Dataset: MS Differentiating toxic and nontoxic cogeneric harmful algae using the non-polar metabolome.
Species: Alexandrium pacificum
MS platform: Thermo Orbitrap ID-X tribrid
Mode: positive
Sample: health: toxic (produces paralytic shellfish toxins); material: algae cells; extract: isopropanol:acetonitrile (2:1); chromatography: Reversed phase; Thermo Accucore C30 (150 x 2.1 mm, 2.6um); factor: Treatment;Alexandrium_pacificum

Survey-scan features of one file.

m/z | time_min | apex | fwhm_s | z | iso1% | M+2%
674.536 | 4.10 | 1.5e6 | 6 | - | - | -
568.530 | 4.10 | 9.7e5 | 6 | 1 | 41 | -
1641.130 | 4.10 | 8.7e5 | 4 | 1 | 119 | 52
604.494 | 4.10 | 1.5e6 | 4 | 1 | 30 | -
650.608 | 4.10 | 8.6e5 | 7 | - | - | -
924.693 | 4.10 | 7.2e5 | 6 | - | - | -
627.539 | 4.11 | 1.7e6 | 6 | 1 | 24 | -
612.593 | 4.11 | 7.9e5 | 8 | - | - | -
1499.046 | 4.12 | 9.1e5 | 4 | 1 | 99 | 64
609.601 | 4.12 | 8.3e5 | 7 | - | - | -
385.274 | 4.12 | 7.5e5 | 4 | - | - | -
687.499 | 4.13 | 1.2e6 | 5 | 1 | 54 | -
451.462 | 4.13 | 9.9e5 | 4 | 1 | 46 | -
652.551 | 4.13 | 8.7e5 | 7 | 1 | 35 | -
794.578 | 4.14 | 1.9e6 | 4 | - | - | -
752.544 | 4.14 | 1.4e6 | 4 | 1 | 55 | 18
710.666 | 4.14 | 9.4e5 | 35 | - | - | -
780.562 | 4.15 | 1.3e6 | 4 | 1 | 34 | -
814.619 | 4.16 | 4.1e6 | 4 | 1 | 53 | 14
658.541 | 4.16 | 9.0e5 | 5 | - | - | -
930.645 | 4.20 | 9.3e5 | 4 | 1 | 47 | -
764.625 | 4.20 | 9.0e5 | 4 | 1 | 58 | -
425.447 | 4.21 | 3.3e6 | 5 | 1 | 35 | -
512.551 | 4.21 | 1.3e6 | 4 | 1 | 31 | -
526.567 | 4.21 | 7.4e5 | 5 | 1 | 33 | -
628.494 | 4.23 | 2.1e6 | 5 | 1 | 39 | -
582.546 | 4.23 | 1.0e6 | 13 | - | - | -
764.544 | 4.23 | 8.4e5 | 5 | - | - | -
636.520 | 4.24 | 7.3e5 | 5 | 1 | 44 | -
635.465 | 4.25 | 1.3e6 | 4 | 1 | 38 | -
602.478 | 4.25 | 1.3e6 | 4 | 1 | 44 | -
576.499 | 4.25 | 1.0e6 | 4 | 1 | 41 | -
609.449 | 4.26 | 2.3e6 | 4 | 1 | 32 | -
714.588 | 4.26 | 1.4e6 | 8 | 1 | 34 | -
632.516 | 4.26 | 1.0e6 | 4 | 1 | 43 | -
632.525 | 4.26 | 7.6e5 | 6 | 1 | 58 | -
594.582 | 4.27 | 1.6e6 | 5 | 1 | 38 | -
524.504 | 4.27 | 1.1e6 | 5 | 1 | 48 | -
552.535 | 4.27 | 9.7e5 | 5 | 1 | 38 | -
625.552 | 4.27 | 9.7e5 | 5 | 1 | 57 | -
775.533 | 4.28 | 2.1e6 | 4 | 1 | 43 | 12
521.529 | 4.28 | 1.0e6 | 8 | 1 | 44 | -
701.454 | 4.28 | 7.8e5 | 4 | 1 | 50 | -
638.608 | 4.29 | 2.2e6 | 9 | 1 | 40 | -
663.499 | 4.29 | 2.1e6 | 4 | 1 | 52 | -
608.598 | 4.29 | 1.9e6 | 8 | - | - | -
1347.971 | 4.29 | 1.7e6 | 4 | 1 | 92 | 60
335.258 | 4.29 | 1.4e6 | 4 | 1 | 31 | -
784.630 | 4.29 | 1.1e6 | 4 | 1 | 60 | -
802.619 | 4.29 | 1.1e6 | 4 | - | - | -
608.634 | 4.29 | 8.4e5 | 12 | 1 | 44 | -
507.477 | 4.29 | 7.1e5 | 5 | 1 | 36 | -
690.507 | 4.30 | 1.9e6 | 5 | 1 | 47 | -
768.635 | 4.30 | 1.8e6 | 4 | 1 | 54 | 11
970.682 | 4.31 | 2.0e6 | 4 | 1 | 60 | 24
678.640 | 4.32 | 7.2e5 | 22 | - | - | -
1352.040 | 4.33 | 9.6e5 | 3 | 1 | 66 | -
694.505 | 4.33 | 9.0e5 | 5 | 1 | 51 | -
651.567 | 4.33 | 2.2e6 | 7 | 1 | 45 | -
668.619 | 4.33 | 1.0e6 | 7 | 1 | 54 | -
562.483 | 4.36 | 9.2e5 | 5 | 1 | 47 | -
722.666 | 4.37 | 1.1e6 | 40 | - | - | -
750.697 | 4.37 | 9.1e5 | 41 | - | - | -
778.729 | 4.37 | 7.1e5 | 35 | 1 | 50 | -
706.541 | 4.38 | 1.9e6 | 4 | 1 | 44 | -
677.583 | 4.39 | 1.4e6 | 4 | 1 | 41 | -
534.452 | 4.39 | 7.1e5 | 6 | - | - | -
666.640 | 4.40 | 2.1e6 | 23 | 1 | 47 | -
894.682 | 4.40 | 2.1e6 | 4 | 1 | 57 | 24
713.514 | 4.40 | 2.0e6 | 4 | 1 | 65 | 19
1448.003 | 4.40 | 2.0e6 | 4 | 1 | 97 | 57
715.566 | 4.40 | 1.8e6 | 4 | 1 | 35 | -
757.551 | 4.40 | 1.4e6 | 5 | 1 | 54 | -
736.718 | 4.40 | 1.2e6 | 29 | - | - | -
762.573 | 4.40 | 1.0e6 | 5 | 1 | 54 | -
622.613 | 4.40 | 9.0e5 | 17 | - | - | -
752.713 | 4.40 | 8.7e5 | 6 | - | - | -
764.713 | 4.40 | 8.0e5 | 41 | - | - | -
698.539 | 4.40 | 7.8e5 | 4 | 1 | 48 | -
385.274 | 4.41 | 3.0e6 | 4 | 1 | 27 | -
751.470 | 4.41 | 1.5e6 | 6 | 1 | 48 | -
538.519 | 4.41 | 9.8e5 | 5 | 1 | 49 | -
736.681 | 4.41 | 9.1e5 | 15 | - | - | -
674.535 | 4.41 | 8.7e5 | 4 | 1 | 47 | -
800.619 | 4.41 | 8.0e5 | 3 | 1 | 48 | -
1297.956 | 4.42 | 1.2e6 | 6 | 1 | 92 | 43
521.493 | 4.42 | 1.1e6 | 5 | - | - | -
509.504 | 4.42 | 1.0e6 | 4 | - | - | -
1002.739 | 4.42 | 8.2e5 | 4 | 1 | 54 | -
932.661 | 4.43 | 2.0e6 | 4 | 1 | 64 | 19
592.650 | 4.43 | 1.3e6 | 4 | 1 | 39 | -
608.525 | 4.43 | 1.3e6 | 5 | 1 | 41 | -
545.457 | 4.43 | 8.4e5 | 6 | 1 | 36 | -
677.619 | 4.43 | 7.1e5 | 3 | - | - | -
1325.003 | 4.44 | 7.6e5 | 6 | 1 | 107 | 41
173.448 | 4.44 | 7.2e5 | 12 | - | - | -
563.467 | 4.45 | 1.4e6 | 6 | 1 | 45 | -
1147.909 | 4.46 | 1.4e6 | 4 | 1 | 65 | -
577.519 | 4.46 | 9.2e5 | 5 | - | - | -
680.655 | 4.46 | 8.5e5 | 37 | - | - | -
1180.021 | 4.46 | 7.7e5 | 3 | 1 | 110 | -
766.560 | 4.47 | 3.6e6 | 7 | 1 | 54 | 13
603.535 | 4.47 | 1.4e6 | 5 | 1 | 31 | 108
289.216 | 4.47 | 1.3e6 | 9 | - | - | -
733.645 | 4.47 | 1.2e6 | 6 | 1 | 43 | -
679.562 | 4.47 | 1.1e6 | 4 | 1 | 45 | -
722.702 | 4.47 | 9.6e5 | 30 | - | - | -
771.573 | 4.47 | 8.1e5 | 5 | 1 | 61 | -
912.635 | 4.47 | 7.9e5 | 10 | 1 | 75 | -
612.496 | 4.48 | 4.0e6 | 3 | 1 | 42 | -
825.549 | 4.48 | 2.0e6 | 3 | 1 | 49 | -
693.507 | 4.48 | 1.1e6 | 6 | 1 | 52 | -
701.544 | 4.48 | 7.7e5 | 3 | 1 | 40 | -
705.578 | 4.49 | 1.1e6 | 4 | 1 | 62 | -
797.531 | 4.49 | 1.1e6 | 4 | 1 | 46 | -
846.609 | 4.49 | 1.0e6 | 4 | 1 | 53 | -
661.480 | 4.50 | 2.6e6 | 3 | 1 | 39 | -
606.509 | 4.50 | 1.7e6 | 3 | 1 | 46 | -
775.549 | 4.50 | 1.3e6 | 4 | 1 | 41 | -
611.465 | 4.50 | 1.1e6 | 3 | - | - | -
597.449 | 4.50 | 8.5e5 | 3 | - | - | -
727.560 | 4.50 | 8.1e5 | 4 | - | - | -
766.729 | 4.50 | 7.5e5 | 6 | - | - | -
800.604 | 4.51 | 3.9e6 | 4 | 1 | 48 | 16
688.551 | 4.51 | 2.1e6 | 7 | 1 | 34 | -
592.494 | 4.51 | 1.5e6 | 3 | 1 | 32 | -
694.671 | 4.51 | 1.2e6 | 32 | - | - | -
724.682 | 4.51 | 8.3e5 | 10 | - | - | -
606.500 | 4.52 | 1.2e6 | 9 | - | - | -
369.352 | 4.52 | 1.1e6 | 6 | 1 | 36 | -
678.567 | 4.52 | 1.1e6 | 4 | - | - | -
1247.940 | 4.53 | 4.4e6 | 4 | 1 | 102 | 40
651.439 | 4.53 | 1.8e6 | 6 | 1 | 50 | -
1221.924 | 4.53 | 1.4e6 | 5 | 1 | 110 | 37
1242.985 | 4.53 | 8.7e5 | 4 | 1 | 61 | -
173.449 | 4.53 | 8.0e5 | 12 | - | - | -
285.242 | 4.55 | 3.8e6 | 5 | 1 | 17 | -
720.562 | 4.55 | 3.8e6 | 3 | 1 | 41 | 11
750.586 | 4.55 | 2.4e6 | 4 | 1 | 53 | -
850.617 | 4.55 | 2.0e6 | 4 | 1 | 55 | 16
595.472 | 4.55 | 1.2e6 | 4 | 1 | 43 | -
668.525 | 4.55 | 1.1e6 | 4 | 1 | 47 | -
1363.060 | 4.55 | 8.2e5 | 3 | 1 | 121 | -
653.523 | 4.55 | 7.4e5 | 4 | - | - | -
587.467 | 4.55 | 7.2e5 | 6 | - | - | -
613.483 | 4.55 | 4.0e6 | 6 | 1 | 40 | 10
631.540 | 4.55 | 1.8e6 | 6 | 1 | 53 | -
424.451 | 4.60 | 1.4e6 | 6 | 1 | 33 | -
610.184 | 4.60 | 1.4e6 | 4 | 1 | 37 | 34
596.561 | 4.60 | 8.6e5 | 6 | - | - | -
751.533 | 4.61 | 2.7e6 | 5 | 1 | 51 | 15
754.619 | 4.63 | 3.0e6 | 4 | 1 | 47 | 11
652.624 | 4.63 | 1.3e6 | 19 | - | - | -
1129.685 | 4.63 | 1.2e6 | 6 | 1 | 71 | 33
780.635 | 4.63 | 7.4e5 | 4 | 1 | 44 | -
914.651 | 4.65 | 9.2e5 | 8 | - | - | -
684.556 | 4.65 | 8.0e5 | 4 | 1 | 54 | -
632.525 | 4.66 | 4.2e6 | 5 | 1 | 39 | 11
661.480 | 4.66 | 1.3e6 | 7 | 1 | 43 | -
806.614 | 4.66 | 1.1e6 | 4 | 1 | 58 | 12
756.556 | 4.67 | 2.4e6 | 5 | 1 | 56 | 17
958.734 | 4.67 | 1.3e6 | 7 | - | - | -
760.588 | 4.68 | 2.5e6 | 4 | 1 | 55 | 15
550.629 | 4.69 | 4.2e6 | 5 | 1 | 44 | 8
737.512 | 4.69 | 2.7e6 | 5 | 1 | 51 | 14
586.519 | 4.70 | 1.9e6 | 4 | 1 | 42 | 14
707.703 | 4.70 | 1.5e6 | 7 | 1 | 47 | 12
959.738 | 4.70 | 7.3e5 | 6 | 1 | 37 | -
604.530 | 4.72 | 4.8e6 | 4 | 1 | 40 | 9
1054.653 | 4.72 | 2.1e6 | 7 | 1 | 74 | 26
626.512 | 4.72 | 9.5e5 | 4 | - | - | -
749.677 | 4.73 | 2.9e6 | 6 | 1 | 49 | -
535.433 | 4.73 | 2.5e6 | 3 | 1 | 42 | -
1047.878 | 4.73 | 1.9e6 | 3 | 1 | 70 | 22
530.478 | 4.73 | 1.2e6 | 4 | 1 | 29 | -
436.342 | 4.73 | 1.1e6 | 16 | - | - | -
478.389 | 4.73 | 9.2e5 | 13 | 1 | 38 | -
780.575 | 4.76 | 3.1e6 | 5 | 1 | 43 | 10
987.904 | 4.76 | 8.1e5 | 3 | 1 | 61 | 23
880.666 | 4.78 | 2.8e6 | 5 | 1 | 57 | 19
475.460 | 4.78 | 1.6e6 | 5 | 1 | 32 | -
498.536 | 4.78 | 3.6e6 | 5 | 1 | 35 | 8
526.567 | 4.78 | 1.5e6 | 4 | 1 | 32 | -
993.053 | 4.78 | 1.2e6 | 4 | 1 | 74 | 28
772.594 | 4.78 | 1.1e6 | 4 | 1 | 45 | -
497.515 | 4.78 | 9.4e5 | 5 | 1 | 42 | -
1063.935 | 4.78 | 7.7e5 | 4 | 1 | 77 | 37
920.698 | 4.79 | 3.7e6 | 4 | 1 | 70 | 21
843.755 | 4.79 | 1.4e6 | 6 | 1 | 64 | 15
1041.953 | 4.79 | 8.6e5 | 3 | 1 | 62 | 38
710.572 | 4.80 | 3.4e6 | 4 | 1 | 44 | 13
688.551 | 4.80 | 2.2e6 | 4 | 1 | 46 | 11
634.541 | 4.80 | 1.1e6 | 4 | 1 | 42 | -
1117.985 | 4.80 | 9.8e5 | 3 | 1 | 77 | 36
1199.940 | 4.80 | 7.4e5 | 4 | 1 | 81 | 41
1275.972 | 4.80 | 7.2e5 | 4 | 1 | 85 | 41
721.646 | 4.81 | 1.0e6 | 5 | 1 | 42 | -
589.483 | 4.81 | 9.1e5 | 6 | 1 | 35 | -
611.465 | 4.82 | 3.9e6 | 6 | 1 | 43 | -
566.598 | 4.83 | 2.1e6 | 6 | 1 | 36 | -
1344.987 | 4.83 | 1.2e6 | 3 | 1 | 104 | 49
580.614 | 4.84 | 1.3e6 | 4 | 1 | 43 | -
1268.956 | 4.84 | 1.2e6 | 4 | 1 | 94 | 30
1141.940 | 4.85 | 2.1e6 | 4 | 1 | 75 | 31
722.528 | 4.85 | 8.8e5 | 5 | - | - | -
840.587 | 4.85 | 8.1e5 | 4 | 1 | 56 | -
752.661 | 4.85 | 7.7e5 | 6 | 1 | 45 | -
173.449 | 4.85 | 7.6e5 | 8 | - | - | -
736.543 | 4.86 | 4.7e6 | 6 | 1 | 51 | 12
637.480 | 4.86 | 2.9e6 | 6 | 1 | 42 | 9
685.436 | 4.86 | 2.6e6 | 5 | 1 | 40 | -
707.491 | 4.86 | 1.8e6 | 4 | - | - | -
1398.990 | 4.86 | 8.9e5 | 3 | 1 | 85 | 66
1294.972 | 4.87 | 1.5e6 | 4 | 1 | 82 | 42
721.507 | 4.87 | 7.5e5 | 4 | 1 | 50 | -
615.499 | 4.87 | 7.4e5 | 4 | 1 | 53 | -
808.630 | 4.88 | 2.1e6 | 4 | 1 | 49 | 15
660.556 | 4.88 | 8.3e5 | 7 | 1 | 34 | -
1299.927 | 4.88 | 8.1e5 | 4 | 1 | 99 | 54
758.572 | 4.90 | 3.9e6 | 5 | 1 | 60 | 15
588.499 | 4.93 | 3.0e6 | 5 | 1 | 39 | -
560.467 | 4.93 | 2.6e6 | 4 | 1 | 34 | 7
749.677 | 4.93 | 7.3e5 | 5 | 1 | 55 | -
958.734 | 4.93 | 7.2e5 | 7 | - | - | -
287.201 | 4.94 | 1.6e6 | 5 | 1 | 23 | -
732.556 | 4.94 | 1.6e6 | 4 | 1 | 57 | 22
565.423 | 4.94 | 7.9e5 | 4 | 1 | 44 | -
964.666 | 4.95 | 1.3e6 | 14 | 1 | 65 | 24
582.509 | 4.97 | 4.6e6 | 4 | 1 | 39 | 8
870.682 | 4.97 | 3.6e6 | 5 | 1 | 62 | 18
587.465 | 4.97 | 1.6e6 | 4 | 1 | 37 | -
907.714 | 4.98 | 1.4e6 | 5 | 1 | 77 | 25
644.525 | 4.99 | 9.8e5 | 7 | - | - | -
479.494 | 5.00 | 2.8e6 | 6 | 1 | 34 | 7
804.575 | 5.00 | 1.1e6 | 6 | 1 | 54 | -
748.665 | 5.00 | 1.0e6 | 5 | - | - | -
806.591 | 5.01 | 2.7e6 | 5 | 1 | 47 | 13
566.598 | 5.01 | 1.5e6 | 6 | 1 | 50 | 12
580.614 | 5.01 | 1.1e6 | 5 | 1 | 33 | -
687.496 | 5.03 | 2.0e6 | 5 | 1 | 45 | -
666.640 | 5.03 | 1.1e6 | 9 | 1 | 58 | 11
710.572 | 5.04 | 1.3e6 | 5 | 1 | 59 | 13
661.480 | 5.06 | 2.2e6 | 5 | 1 | 45 | 12
944.718 | 5.07 | 1.2e6 | 8 | 1 | 65 | 24
720.723 | 5.07 | 9.3e5 | 17 | 1 | 49 | -
706.634 | 5.07 | 9.0e5 | 4 | 1 | 41 | -
948.671 | 5.07 | 7.2e5 | 10 | - | - | -
637.480 | 5.08 | 4.5e6 | 4 | 1 | 42 | 8
660.556 | 5.08 | 1.8e6 | 5 | 1 | 40 | -
684.556 | 5.08 | 1.8e6 | 6 | 1 | 54 | 11
732.556 | 5.08 | 1.7e6 | 4 | 1 | 56 | 13
630.546 | 5.08 | 1.2e6 | 7 | 1 | 41 | -
692.619 | 5.08 | 1.1e6 | 4 | 1 | 48 | -
561.471 | 5.08 | 8.6e5 | 6 | - | - | -
313.274 | 5.08 | 8.1e5 | 3 | - | - | -
580.603 | 5.09 | 1.2e6 | 9 | 1 | 45 | 12
622.613 | 5.09 | 9.3e5 | 6 | 1 | 41 | -
608.634 | 5.10 | 8.1e5 | 9 | 1 | 54 | -
928.724 | 5.11 | 7.2e5 | 15 | 1 | 58 | -
774.601 | 5.12 | 7.1e5 | 6 | 1 | 49 | -
800.617 | 5.14 | 8.3e5 | 5 | 1 | 52 | 17
936.692 | 5.14 | 7.1e5 | 5 | 1 | 68 | -
606.546 | 5.15 | 1.1e6 | 8 | 1 | 51 | 9
663.496 | 5.15 | 9.7e5 | 6 | 1 | 46 | -
735.661 | 5.16 | 2.8e6 | 6 | 1 | 49 | 13
684.203 | 5.16 | 2.3e6 | 4 | 1 | 50 | 32
620.682 | 5.16 | 1.0e6 | 7 | 1 | 39 | -
616.497 | 5.17 | 1.1e6 | 5 | 1 | 35 | -
703.602 | 5.18 | 7.6e5 | 5 | 1 | 50 | -
784.588 | 5.19 | 2.3e6 | 6 | 1 | 62 | 16
693.578 | 5.19 | 1.3e6 | 6 | 1 | 45 | -
741.575 | 5.22 | 1.8e6 | 4 | 1 | 47 | 16
629.523 | 5.22 | 1.2e6 | 4 | 1 | 35 | -
652.599 | 5.22 | 8.9e5 | 5 | 1 | 61 | -
994.713 | 5.22 | 7.1e5 | 11 | 1 | 77 | 24
966.682 | 5.23 | 1.5e6 | 17 | 1 | 74 | -
1056.786 | 5.23 | 1.1e6 | 4 | 1 | 74 | 29
1014.739 | 5.23 | 8.1e5 | 4 | 1 | 84 | -
1070.802 | 5.23 | 7.3e5 | 4 | 1 | 84 | 34
607.541 | 5.24 | 2.0e6 | 6 | - | - | -
678.614 | 5.24 | 2.0e6 | 8 | - | - | -
582.593 | 5.24 | 1.9e6 | 6 | 1 | 38 | -
986.708 | 5.24 | 1.6e6 | 6 | 1 | 73 | 31
566.514 | 5.24 | 1.1e6 | 6 | 1 | 59 | -
794.585 | 5.24 | 7.1e5 | 7 | - | - | -
538.483 | 5.25 | 1.8e6 | 4 | 1 | 31 | -
521.456 | 5.25 | 1.2e6 | 4 | 1 | 34 | -
636.556 | 5.26 | 3.1e6 | 4 | 1 | 44 | -
624.640 | 5.26 | 2.9e6 | 6 | 1 | 38 | 12
257.190 | 5.26 | 1.2e6 | 6 | 1 | 25 | -
239.179 | 5.26 | 9.6e5 | 5 | - | - | -
1199.016 | 5.26 | 8.5e5 | 3 | 1 | 106 | 49
591.498 | 5.27 | 4.0e6 | 4 | 1 | 39 | 5
638.656 | 5.27 | 2.4e6 | 6 | 1 | 41 | -
573.488 | 5.27 | 1.6e6 | 4 | 1 | 37 | -
578.514 | 5.27 | 1.2e6 | 12 | 1 | 34 | -
313.274 | 5.27 | 1.1e6 | 5 | 1 | 24 | -
335.258 | 5.27 | 1.1e6 | 4 | - | - | -
629.454 | 5.27 | 8.8e5 | 5 | 1 | 45 | -
590.514 | 5.28 | 4.9e6 | 12 | - | - | -
655.539 | 5.28 | 2.5e6 | 7 | 1 | 50 | -
650.645 | 5.28 | 1.1e6 | 10 | - | - | -
950.687 | 5.28 | 9.6e5 | 12 | 1 | 60 | -
624.556 | 5.29 | 1.9e6 | 4 | 1 | 38 | 11
567.438 | 5.29 | 1.1e6 | 10 | 1 | 46 | -
720.661 | 5.29 | 1.0e6 | 8 | 1 | 49 | -
679.618 | 5.30 | 8.1e5 | 8 | - | - | -
659.572 | 5.31 | 3.2e6 | 6 | 1 | 45 | 10
681.554 | 5.31 | 1.6e6 | 4 | 1 | 44 | 14
652.624 | 5.31 | 8.3e5 | 6 | 1 | 34 | -
704.630 | 5.32 | 1.6e6 | 4 | 1 | 44 | 12
1088.834 | 5.32 | 1.2e6 | 5 | 1 | 67 | 26
1229.987 | 5.32 | 9.8e5 | 3 | 1 | 63 | 27
746.677 | 5.32 | 7.7e5 | 4 | 1 | 60 | 20
639.496 | 5.33 | 1.6e6 | 4 | 1 | 52 | -
591.518 | 5.36 | 2.0e6 | 12 | - | - | -
632.561 | 5.37 | 3.0e6 | 11 | 1 | 41 | -
646.577 | 5.37 | 1.2e6 | 6 | 1 | 50 | -
719.594 | 5.38 | 2.4e6 | 5 | 1 | 52 | -
627.640 | 5.38 | 8.0e5 | 5 | 1 | 53 | -
760.588 | 5.39 | 4.8e6 | 5 | 1 | 56 | 17
613.624 | 5.39 | 1.5e6 | 5 | 1 | 47 | -
948.671 | 5.39 | 1.1e6 | 10 | - | - | -
735.661 | 5.39 | 1.1e6 | 5 | 1 | 55 | -
1189.008 | 5.39 | 7.5e5 | 4 | 1 | 65 | 44
924.693 | 5.39 | 7.1e5 | 5 | 1 | 61 | -
623.503 | 5.40 | 1.6e6 | 6 | 1 | 39 | -
679.470 | 5.40 | 1.5e6 | 8 | 1 | 43 | 15
944.719 | 5.40 | 1.0e6 | 4 | 1 | 41 | -
313.274 | 5.41 | 4.8e6 | 6 | 1 | 25 | -
641.514 | 5.41 | 4.6e6 | 6 | 1 | 43 | 9
731.484 | 5.41 | 7.1e5 | 7 | 1 | 37 | -
1299.047 | 5.44 | 2.4e6 | 5 | 1 | 100 | 34
782.593 | 5.45 | 1.5e6 | 6 | 1 | 58 | 23
693.614 | 5.45 | 1.3e6 | 6 | 1 | 52 | -
969.701 | 5.45 | 1.0e6 | 10 | 1 | 32 | -
1325.063 | 5.45 | 9.4e5 | 4 | - | - | -
173.448 | 5.45 | 7.2e5 | 9 | - | - | -
774.609 | 5.46 | 3.0e6 | 5 | 1 | 52 | 16
708.687 | 5.46 | 1.1e6 | 20 | - | - | -
385.274 | 5.46 | 1.0e6 | 8 | - | - | -
866.651 | 5.46 | 8.9e5 | 8 | - | - | -
949.675 | 5.46 | 8.1e5 | 10 | 1 | 93 | -
702.547 | 5.46 | 7.7e5 | 6 | - | - | -
1330.018 | 5.46 | 3.0e6 | 4 | 1 | 89 | 47
452.483 | 5.46 | 1.0e6 | 5 | 1 | 41 | -
632.525 | 5.47 | 1.7e6 | 7 | 1 | 49 | -
968.697 | 5.47 | 1.5e6 | 10 | - | - | -
719.630 | 5.47 | 1.2e6 | 5 | 1 | 60 | -
992.698 | 5.47 | 1.0e6 | 10 | 1 | 76 | -
867.654 | 5.47 | 8.0e5 | 7 | - | - | -
1326.066 | 5.47 | 8.0e5 | 4 | - | - | -
667.530 | 5.48 | 1.9e6 | 6 | 1 | 68 | 12
339.289 | 5.48 | 1.7e6 | 6 | 1 | 31 | -
886.677 | 5.48 | 1.4e6 | 4 | 1 | 63 | 16
1356.034 | 5.50 | 1.7e6 | 4 | 1 | 109 | 61
1012.724 | 5.50 | 1.2e6 | 5 | 1 | 94 | 37
705.486 | 5.50 | 7.8e5 | 6 | 1 | 48 | -
1040.755 | 5.51 | 7.7e5 | 3 | 1 | 68 | -
956.755 | 5.51 | 7.3e5 | 4 | 1 | 58 | -
838.635 | 5.52 | 2.4e6 | 5 | 1 | 64 | 19
815.559 | 5.52 | 2.1e6 | 5 | 1 | 53 | 18
1082.802 | 5.52 | 9.9e5 | 3 | 1 | 82 | 25
792.575 | 5.53 | 1.1e6 | 4 | 1 | 45 | -
616.530 | 5.57 | 9.3e5 | 17 | - | - | -
733.609 | 5.58 | 3.3e6 | 4 | 1 | 48 | 11
563.465 | 5.62 | 2.9e6 | 4 | 1 | 42 | 7
1103.940 | 5.62 | 2.5e6 | 4 | 1 | 73 | 25
558.509 | 5.63 | 1.9e6 | 4 | 1 | 32 | -
1129.956 | 5.64 | 2.6e6 | 4 | 1 | 72 | 28
930.679 | 5.66 | 3.3e6 | 5 | 1 | 70 | 21
1151.016 | 5.67 | 7.7e5 | 4 | 1 | 88 | 45
588.499 | 5.68 | 9.2e5 | 10 | 1 | 45 | -
315.232 | 5.68 | 7.5e5 | 16 | 1 | 29 | -
549.488 | 5.68 | 7.4e5 | 6 | 1 | 36 | -
1155.971 | 5.69 | 4.8e6 | 4 | 1 | 82 | 29
994.713 | 5.69 | 1.4e6 | 8 | 1 | 73 | -
920.697 | 5.69 | 1.2e6 | 6 | 1 | 77 | -
1048.000 | 5.69 | 1.0e6 | 5 | 1 | 64 | 25
1069.982 | 5.69 | 8.9e5 | 4 | 1 | 60 | -
749.677 | 5.69 | 7.5e5 | 5 | 1 | 73 | -
693.614 | 5.69 | 7.3e5 | 6 | 1 | 63 | -
507.525 | 5.70 | 3.5e6 | 4 | 1 | 32 | -
832.607 | 5.70 | 2.9e6 | 5 | 1 | 57 | 16
503.491 | 5.70 | 1.0e6 | 3 | 1 | 29 | -
928.724 | 5.70 | 7.8e5 | 6 | 1 | 60 | -
962.011 | 5.71 | 2.4e6 | 5 | 1 | 71 | 15
526.567 | 5.71 | 2.0e6 | 8 | 1 | 36 | -
594.630 | 5.71 | 1.5e6 | 4 | 1 | 43 | -
715.528 | 5.71 | 1.3e6 | 5 | 1 | 48 | -
871.786 | 5.71 | 1.0e6 | 7 | 1 | 55 | 27
608.645 | 5.71 | 8.4e5 | 4 | 1 | 49 | -
554.598 | 5.71 | 7.9e5 | 8 | 1 | 35 | -
665.512 | 5.72 | 2.6e6 | 4 | 1 | 46 | 8
988.724 | 5.72 | 2.1e6 | 4 | 1 | 61 | 22
639.496 | 5.72 | 1.1e6 | 4 | 1 | 33 | -
950.687 | 5.72 | 7.4e5 | 8 | - | - | -
634.541 | 5.73 | 4.7e6 | 4 | 1 | 37 | 11
1058.802 | 5.73 | 1.6e6 | 5 | 1 | 66 | 29
1016.755 | 5.73 | 8.8e5 | 5 | 1 | 83 | 23
